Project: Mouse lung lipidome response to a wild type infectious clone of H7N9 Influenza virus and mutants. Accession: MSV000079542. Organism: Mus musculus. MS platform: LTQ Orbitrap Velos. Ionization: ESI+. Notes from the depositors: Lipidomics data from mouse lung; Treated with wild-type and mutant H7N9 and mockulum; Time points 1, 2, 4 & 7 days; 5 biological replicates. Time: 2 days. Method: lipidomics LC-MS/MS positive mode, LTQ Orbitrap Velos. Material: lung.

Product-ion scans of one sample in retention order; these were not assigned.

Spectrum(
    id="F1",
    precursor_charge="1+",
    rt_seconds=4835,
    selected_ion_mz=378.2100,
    Mz=[97.108, 113.058, 318.260, 320.212, 333.195, 336.298, 343.223, 359.284, 360.277, 361.240],
    rel_int=[12, 13, 24, 17, 12, 12, 12, 17, 100, 52]
)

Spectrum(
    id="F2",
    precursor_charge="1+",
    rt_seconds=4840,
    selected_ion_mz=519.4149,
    Mz=[313.193, 420.357, 445.430, 459.287, 461.321, 483.484, 500.333, 501.447, 502.412, 503.192],
    rel_int=[7, 12, 12, 29, 24, 10, 9, 100, 18, 8]
)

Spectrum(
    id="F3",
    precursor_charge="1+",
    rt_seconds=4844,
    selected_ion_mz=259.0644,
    Mz=[156.986, 163.065, 185.144, 199.090, 200.954, 203.162, 213.223, 217.035, 241.140, 242.159],
    rel_int=[20, 9, 24, 51, 20, 11, 9, 45, 100, 60]
)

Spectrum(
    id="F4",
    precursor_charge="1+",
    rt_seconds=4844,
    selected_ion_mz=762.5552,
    Mz=[100.112, 125.000, 184.073, 185.077, 495.265, 551.328, 607.391, 663.453],
    rel_int=[80, 3, 100, 4, 5, 13, 9, 2]
)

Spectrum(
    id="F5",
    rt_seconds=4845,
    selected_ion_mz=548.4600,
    Mz=[95.882, 100.112, 101.115, 109.100, 123.116, 133.086, 246.830, 252.156, 305.137, 435.127],
    rel_int=[3, 100, 11, 5, 5, 4, 3, 3, 5, 3]
)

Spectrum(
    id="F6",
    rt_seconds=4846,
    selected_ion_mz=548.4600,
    Mz=[418.320, 449.429, 475.383, 488.384, 489.321, 490.516, 503.212, 513.381, 530.390, 531.362],
    rel_int=[13, 30, 14, 20, 18, 19, 13, 13, 100, 51]
)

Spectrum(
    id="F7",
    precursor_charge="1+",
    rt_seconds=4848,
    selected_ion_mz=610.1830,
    Mz=[149.045, 221.084, 239.095, 266.999, 281.051, 283.263, 285.010, 299.062, 355.069, 400.984],
    rel_int=[50, 58, 27, 17, 36, 22, 100, 42, 97, 29]
)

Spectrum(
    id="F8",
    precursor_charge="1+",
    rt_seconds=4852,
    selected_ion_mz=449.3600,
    Mz=[85.096, 99.102, 141.094, 142.106, 289.026, 290.127, 291.160, 308.198, 309.234, 431.388],
    rel_int=[21, 20, 76, 57, 30, 90, 100, 18, 26, 81]
)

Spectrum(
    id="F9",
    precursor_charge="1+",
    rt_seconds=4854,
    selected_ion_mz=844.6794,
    Mz=[184.045, 185.083, 659.634, 703.727, 784.804, 809.024, 826.759, 827.896],
    rel_int=[100, 4, 3, 3, 4, 2, 22, 5]
)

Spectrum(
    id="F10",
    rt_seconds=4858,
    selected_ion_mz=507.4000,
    Mz=[447.427, 448.394, 449.298, 450.039, 461.426, 462.381, 471.556, 488.449, 489.508, 490.367],
    rel_int=[18, 8, 13, 14, 15, 100, 10, 6, 88, 9]
)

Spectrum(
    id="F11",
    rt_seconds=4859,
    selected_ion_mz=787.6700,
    Mz=[183.970, 184.831, 392.451, 687.731, 726.024, 727.644, 751.533, 769.107, 769.749, 770.707],
    rel_int=[100, 5, 4, 4, 3, 12, 3, 7, 45, 5]
)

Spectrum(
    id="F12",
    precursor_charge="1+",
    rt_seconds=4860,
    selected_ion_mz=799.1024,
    Mz=[100.112, 146.982, 184.073, 185.078, 314.925, 429.064, 593.591, 739.562, 780.707, 794.315],
    rel_int=[10, 13, 100, 8, 6, 27, 4, 11, 4, 4]
)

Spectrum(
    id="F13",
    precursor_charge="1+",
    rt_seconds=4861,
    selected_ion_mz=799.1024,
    Mz=[184.004, 429.097, 524.578, 738.655, 739.587, 740.590, 755.693, 763.083, 780.713, 781.711],
    rel_int=[37, 15, 12, 20, 84, 44, 19, 14, 50, 100]
)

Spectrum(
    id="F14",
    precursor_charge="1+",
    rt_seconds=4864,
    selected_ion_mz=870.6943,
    Mz=[183.964, 573.548, 599.542, 687.818, 810.705, 811.704, 812.741, 828.261, 852.724, 853.772],
    rel_int=[100, 6, 5, 4, 16, 7, 9, 4, 60, 22]
)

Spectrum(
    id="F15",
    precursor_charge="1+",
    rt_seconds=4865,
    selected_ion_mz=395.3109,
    Mz=[123.072, 151.125, 165.174, 307.222, 335.133, 337.281, 349.326, 359.274, 377.246, 378.282],
    rel_int=[8, 14, 13, 9, 20, 11, 10, 24, 100, 18]
)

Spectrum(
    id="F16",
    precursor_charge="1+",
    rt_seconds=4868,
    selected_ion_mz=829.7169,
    Mz=[183.981, 573.660, 688.726, 769.710, 770.606, 771.730, 793.733, 810.958, 811.822, 812.575],
    rel_int=[100, 4, 11, 10, 11, 6, 7, 9, 54, 12]
)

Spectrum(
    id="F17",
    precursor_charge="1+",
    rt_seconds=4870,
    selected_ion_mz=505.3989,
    Mz=[319.247, 417.342, 419.275, 429.209, 443.162, 445.316, 447.197, 469.437, 487.478, 488.438],
    rel_int=[7, 8, 10, 16, 9, 24, 22, 12, 100, 19]
)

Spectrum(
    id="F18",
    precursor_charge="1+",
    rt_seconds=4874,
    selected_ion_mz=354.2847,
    Mz=[103.081, 175.043, 336.388, 337.205],
    rel_int=[100, 65, 8, 29]
)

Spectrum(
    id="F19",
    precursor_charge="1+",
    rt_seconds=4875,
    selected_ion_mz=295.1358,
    Mz=[122.974, 149.035, 207.078, 221.077, 235.097, 237.057, 249.166, 259.188, 276.292, 277.132],
    rel_int=[7, 5, 6, 7, 10, 100, 7, 9, 5, 86]
)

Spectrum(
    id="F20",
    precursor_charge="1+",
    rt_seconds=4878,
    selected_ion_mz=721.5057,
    Mz=[183.979, 533.409, 591.402, 633.466, 647.484, 658.672, 661.346, 663.453, 665.507, 703.502],
    rel_int=[29, 12, 17, 13, 20, 11, 62, 13, 13, 100]
)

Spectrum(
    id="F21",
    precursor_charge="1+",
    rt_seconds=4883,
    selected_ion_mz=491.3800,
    Mz=[392.316, 403.259, 417.445, 431.380, 433.456, 435.203, 449.913, 473.422, 474.445, 483.013],
    rel_int=[14, 21, 12, 31, 20, 20, 14, 100, 19, 17]
)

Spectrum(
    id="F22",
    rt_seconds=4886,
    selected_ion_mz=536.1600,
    Mz=[149.045, 221.084, 223.063, 281.051, 299.062, 344.976, 359.028, 415.036, 417.857, 476.870],
    rel_int=[47, 11, 10, 79, 100, 13, 17, 63, 18, 38]
)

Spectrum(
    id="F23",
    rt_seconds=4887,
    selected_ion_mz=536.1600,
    Mz=[281.046, 475.756, 476.711, 503.129, 519.146],
    rel_int=[23, 2, 2, 34, 100]
)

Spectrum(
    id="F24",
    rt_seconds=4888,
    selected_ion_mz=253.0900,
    Mz=[100.112, 108.927, 116.968, 126.937, 132.963, 150.974, 168.984, 195.036, 211.031, 235.167],
    rel_int=[5, 43, 4, 11, 15, 4, 100, 6, 22, 4]
)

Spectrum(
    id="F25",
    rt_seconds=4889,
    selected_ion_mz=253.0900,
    Mz=[151.195, 169.022, 179.131, 193.136, 195.044, 197.037, 207.154, 211.000, 217.232, 235.158],
    rel_int=[4, 7, 5, 13, 21, 4, 8, 100, 9, 53]
)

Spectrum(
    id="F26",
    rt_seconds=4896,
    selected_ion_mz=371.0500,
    Mz=[128.992, 146.995, 194.960, 241.023, 259.112, 311.075, 328.985, 353.198, 354.179, 355.021],
    rel_int=[19, 18, 20, 22, 69, 16, 100, 38, 8, 60]
)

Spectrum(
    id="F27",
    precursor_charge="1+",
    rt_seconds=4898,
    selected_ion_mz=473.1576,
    Mz=[103.075, 104.078, 116.968, 181.083, 195.036, 237.083, 255.121, 267.119, 361.155, 417.219],
    rel_int=[13, 4, 19, 4, 100, 36, 4, 5, 12, 18]
)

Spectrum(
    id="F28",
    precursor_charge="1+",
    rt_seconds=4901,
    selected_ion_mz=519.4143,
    Mz=[420.349, 443.190, 445.265, 459.375, 461.387, 483.452, 484.407, 501.334, 502.344, 503.151],
    rel_int=[8, 6, 16, 28, 15, 12, 9, 100, 16, 8]
)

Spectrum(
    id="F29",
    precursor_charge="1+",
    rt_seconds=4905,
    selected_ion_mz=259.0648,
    Mz=[133.045, 156.975, 189.172, 199.212, 201.090, 203.120, 217.021, 227.265, 241.131, 242.084],
    rel_int=[10, 31, 14, 45, 17, 11, 83, 19, 100, 47]
)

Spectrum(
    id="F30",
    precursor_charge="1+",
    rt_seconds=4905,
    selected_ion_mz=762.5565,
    Mz=[100.112, 125.000, 184.073, 185.077, 495.265, 551.328, 607.390, 663.450],
    rel_int=[88, 2, 100, 4, 7, 13, 9, 2]
)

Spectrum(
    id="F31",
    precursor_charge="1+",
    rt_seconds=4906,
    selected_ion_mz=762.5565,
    Mz=[184.052, 577.606, 607.474, 662.911, 663.511, 664.271, 702.604, 744.162, 744.802, 745.732],
    rel_int=[28, 3, 8, 5, 100, 5, 3, 3, 5, 4]
)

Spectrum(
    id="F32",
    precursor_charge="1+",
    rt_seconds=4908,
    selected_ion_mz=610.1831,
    Mz=[149.045, 221.084, 239.094, 281.051, 283.263, 285.010, 299.062, 355.070, 400.984, 415.037],
    rel_int=[15, 27, 12, 15, 7, 29, 18, 100, 11, 9]
)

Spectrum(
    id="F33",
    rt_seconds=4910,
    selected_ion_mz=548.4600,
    Mz=[448.498, 449.386, 475.341, 488.440, 490.339, 491.274, 493.324, 529.589, 530.492, 531.420],
    rel_int=[17, 32, 17, 11, 11, 11, 10, 10, 100, 40]
)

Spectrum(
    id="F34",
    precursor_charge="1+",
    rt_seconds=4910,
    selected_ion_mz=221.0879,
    Mz=[90.952, 102.952, 104.968, 116.968, 118.984, 132.999, 136.994, 161.031, 179.041, 221.087],
    rel_int=[2, 4, 11, 8, 94, 5, 2, 55, 20, 100]
)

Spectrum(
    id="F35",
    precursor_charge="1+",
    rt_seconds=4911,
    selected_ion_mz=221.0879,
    Mz=[137.172, 147.041, 151.108, 161.032, 163.193, 177.148, 179.081, 193.147, 203.099, 204.073],
    rel_int=[8, 8, 10, 39, 18, 8, 21, 11, 100, 13]
)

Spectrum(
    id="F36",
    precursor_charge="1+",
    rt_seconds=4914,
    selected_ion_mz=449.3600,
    Mz=[85.118, 141.006, 142.058, 289.091, 290.094, 291.109, 308.229, 309.208, 389.234, 431.361],
    rel_int=[23, 72, 65, 43, 93, 100, 28, 30, 20, 81]
)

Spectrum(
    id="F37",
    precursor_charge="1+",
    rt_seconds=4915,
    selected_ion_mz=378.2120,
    Mz=[97.119, 99.082, 115.062, 248.159, 318.256, 319.292, 320.248, 333.282, 360.276, 361.230],
    rel_int=[28, 18, 22, 18, 28, 15, 14, 17, 100, 87]
)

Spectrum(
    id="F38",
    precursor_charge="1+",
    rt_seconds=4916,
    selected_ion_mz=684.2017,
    Mz=[149.045, 221.084, 225.042, 239.094, 285.010, 299.062, 341.018, 355.070, 359.028, 429.088],
    rel_int=[33, 36, 28, 14, 26, 15, 67, 53, 100, 28]
)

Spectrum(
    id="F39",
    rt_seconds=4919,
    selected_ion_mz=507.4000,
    Mz=[433.373, 447.278, 448.288, 449.290, 450.051, 461.412, 462.347, 471.531, 489.370, 490.363],
    rel_int=[11, 35, 10, 17, 15, 24, 100, 11, 92, 12]
)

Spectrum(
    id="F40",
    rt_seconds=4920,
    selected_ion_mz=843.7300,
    Mz=[183.980, 639.488, 698.057, 755.137, 758.631, 783.709, 784.696, 785.755, 825.775, 826.650],
    rel_int=[100, 5, 3, 3, 4, 10, 4, 5, 52, 9]
)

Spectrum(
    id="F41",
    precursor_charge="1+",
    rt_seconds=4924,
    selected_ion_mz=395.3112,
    Mz=[123.099, 137.097, 151.125, 165.146, 335.221, 337.215, 359.416, 377.289, 378.353, 395.308],
    rel_int=[11, 8, 10, 8, 19, 11, 21, 100, 15, 21]
)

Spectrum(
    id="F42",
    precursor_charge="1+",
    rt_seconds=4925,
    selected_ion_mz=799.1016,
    Mz=[100.112, 146.982, 184.073, 185.077, 314.925, 429.065, 739.564, 742.941, 753.175, 771.464],
    rel_int=[8, 11, 100, 8, 7, 23, 10, 4, 4, 4]
)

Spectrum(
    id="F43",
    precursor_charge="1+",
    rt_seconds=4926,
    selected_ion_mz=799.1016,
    Mz=[184.053, 525.463, 657.831, 738.082, 739.700, 740.748, 741.562, 755.643, 780.743, 781.871],
    rel_int=[40, 15, 18, 16, 100, 61, 17, 23, 71, 99]
)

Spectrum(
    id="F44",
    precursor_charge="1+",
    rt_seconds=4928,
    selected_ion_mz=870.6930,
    Mz=[184.066, 573.558, 785.698, 810.816, 811.718, 812.704, 834.824, 852.238, 852.981, 853.842],
    rel_int=[100, 4, 6, 5, 6, 6, 8, 10, 34, 11]
)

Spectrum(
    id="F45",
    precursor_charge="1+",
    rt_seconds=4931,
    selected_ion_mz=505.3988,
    Mz=[283.142, 297.253, 370.984, 445.388, 447.281, 460.523, 477.763, 487.423, 488.424, 496.781],
    rel_int=[9, 10, 9, 14, 52, 15, 17, 100, 13, 15]
)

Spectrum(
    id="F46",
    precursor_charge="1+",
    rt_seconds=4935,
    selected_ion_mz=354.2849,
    Mz=[103.075, 175.064, 337.242],
    rel_int=[100, 66, 30]
)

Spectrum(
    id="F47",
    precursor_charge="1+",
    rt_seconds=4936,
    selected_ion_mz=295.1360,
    Mz=[136.993, 149.048, 177.035, 207.060, 235.109, 237.044, 249.259, 259.248, 277.100, 278.138],
    rel_int=[10, 7, 7, 8, 13, 100, 9, 13, 97, 8]
)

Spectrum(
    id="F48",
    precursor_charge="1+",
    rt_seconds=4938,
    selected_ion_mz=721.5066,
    Mz=[100.112, 123.041, 124.101, 125.000, 181.084, 184.073, 185.077, 444.778, 496.548, 600.073],
    rel_int=[7, 4, 3, 5, 4, 100, 16, 3, 3, 3]
)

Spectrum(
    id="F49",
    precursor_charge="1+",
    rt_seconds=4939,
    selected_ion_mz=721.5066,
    Mz=[184.024, 545.546, 591.603, 633.450, 661.431, 663.566, 665.407, 703.029, 703.693, 704.657],
    rel_int=[40, 12, 15, 15, 66, 20, 12, 23, 100, 20]
)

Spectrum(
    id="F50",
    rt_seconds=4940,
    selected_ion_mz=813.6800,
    Mz=[183.984, 628.664, 673.476, 683.590, 753.610, 754.679, 755.462, 794.879, 795.785],
    rel_int=[100, 13, 3, 2, 6, 3, 3, 4, 32]
)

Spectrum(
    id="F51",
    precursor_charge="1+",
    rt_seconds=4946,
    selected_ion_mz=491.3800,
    Mz=[392.330, 403.253, 417.341, 431.325, 433.343, 435.263, 455.406, 473.410, 474.452, 482.994],
    rel_int=[10, 16, 14, 26, 13, 17, 7, 100, 18, 8]
)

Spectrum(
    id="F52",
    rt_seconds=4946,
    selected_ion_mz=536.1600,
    Mz=[149.045, 167.055, 221.084, 281.051, 299.062, 344.976, 359.028, 415.036, 417.857, 476.870],
    rel_int=[66, 13, 14, 85, 100, 31, 14, 34, 36, 18]
)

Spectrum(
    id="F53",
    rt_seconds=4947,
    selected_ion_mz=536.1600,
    Mz=[281.061, 476.552, 503.108, 517.531, 519.108, 520.170],
    rel_int=[22, 4, 35, 7, 100, 2]
)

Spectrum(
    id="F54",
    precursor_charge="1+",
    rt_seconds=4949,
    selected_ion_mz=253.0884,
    Mz=[100.112, 108.927, 109.101, 116.968, 126.937, 132.963, 150.973, 168.984, 195.036, 211.031],
    rel_int=[7, 70, 5, 8, 14, 20, 5, 100, 8, 19]
)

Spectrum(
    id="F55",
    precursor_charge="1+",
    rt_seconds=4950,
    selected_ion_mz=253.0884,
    Mz=[137.122, 168.903, 179.141, 192.969, 194.982, 207.241, 210.971, 217.122, 225.226, 235.143],
    rel_int=[3, 5, 4, 12, 19, 6, 100, 9, 3, 51]
)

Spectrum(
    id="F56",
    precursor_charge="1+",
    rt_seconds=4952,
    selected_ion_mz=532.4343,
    Mz=[285.227, 433.413, 444.420, 472.395, 473.279, 474.283, 496.414, 497.379, 514.416, 515.378],
    rel_int=[4, 49, 5, 13, 5, 11, 6, 13, 65, 100]
)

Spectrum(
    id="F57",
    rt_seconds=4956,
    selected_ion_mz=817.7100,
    Mz=[183.969, 185.005, 185.997, 676.642, 677.650, 687.317, 757.682, 781.808, 799.696, 800.610],
    rel_int=[100, 20, 6, 5, 5, 3, 7, 4, 40, 4]
)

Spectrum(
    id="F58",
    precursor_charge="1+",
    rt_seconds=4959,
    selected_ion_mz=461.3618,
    Mz=[100.112, 137.058, 149.023, 167.033, 255.120, 272.016, 331.110, 373.230, 387.170, 389.250],
    rel_int=[11, 3, 100, 4, 7, 3, 3, 3, 9, 6]
)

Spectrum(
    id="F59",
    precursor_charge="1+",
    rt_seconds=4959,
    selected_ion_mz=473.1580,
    Mz=[100.112, 103.075, 116.968, 195.036, 237.083, 255.119, 267.120, 341.155, 361.157, 417.219],
    rel_int=[6, 22, 18, 100, 37, 8, 8, 7, 13, 21]
)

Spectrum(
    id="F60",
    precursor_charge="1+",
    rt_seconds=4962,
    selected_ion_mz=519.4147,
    Mz=[255.208, 389.416, 445.345, 459.363, 461.279, 483.397, 500.674, 501.481, 502.386, 503.180],
    rel_int=[8, 8, 12, 17, 16, 9, 14, 100, 22, 13]
)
